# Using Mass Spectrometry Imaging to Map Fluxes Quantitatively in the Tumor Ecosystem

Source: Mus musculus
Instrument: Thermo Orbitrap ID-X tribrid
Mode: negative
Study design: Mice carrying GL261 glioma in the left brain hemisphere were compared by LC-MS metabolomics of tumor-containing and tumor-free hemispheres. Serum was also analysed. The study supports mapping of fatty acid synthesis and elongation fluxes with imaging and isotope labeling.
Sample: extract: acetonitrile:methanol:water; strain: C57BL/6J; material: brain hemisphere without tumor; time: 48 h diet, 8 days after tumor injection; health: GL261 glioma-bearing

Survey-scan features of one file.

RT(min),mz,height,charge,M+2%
10.75,87.003,2.4e3,-,-
10.75,127.897,2.1e3,-,-
10.75,77.970,2.0e3,-,-
10.75,242.978,1.9e3,-,-
10.78,128.035,1.3e4,-,-
10.78,157.123,5.4e3,-,-
10.78,90.971,4.5e3,-,-
10.78,91.040,2.9e3,-,-
10.78,115.040,2.5e3,-,-
10.78,96.009,2.0e3,-,-
10.78,179.056,1.9e3,-,-
10.78,116.959,1.9e3,-,-
10.78,87.045,1.7e3,-,-
10.82,126.905,1.4e4,-,-
10.82,350.914,1.3e4,-,-
10.82,374.867,2.6e3,-,-
10.85,78.958,5.0e3,-,-
10.85,75.962,4.8e3,-,-
10.85,162.982,2.0e3,-,-
10.85,648.820,2.0e3,-,-
10.85,472.858,1.7e3,-,-
10.88,93.001,3.4e4,-,-
10.88,312.901,1.2e4,-,-
10.88,100.986,6.9e3,-,-
10.88,107.934,5.0e3,-,-
10.88,96.960,4.7e3,-,-
10.88,99.926,4.3e3,-,-
10.88,144.975,3.9e3,-,-
10.88,154.947,3.5e3,-,-
10.88,102.056,3.4e3,-,-
10.88,172.958,2.8e3,-,-
10.88,195.906,2.8e3,-,-
10.88,272.883,2.5e3,-,-
10.88,94.001,2.3e3,-,-
10.88,116.035,2.2e3,-,-
10.88,118.918,1.8e3,-,-
10.91,175.960,7.2e3,-,-
10.91,294.890,6.8e3,-,-
10.91,130.087,3.1e3,-,-
10.91,121.029,3.0e3,-,-
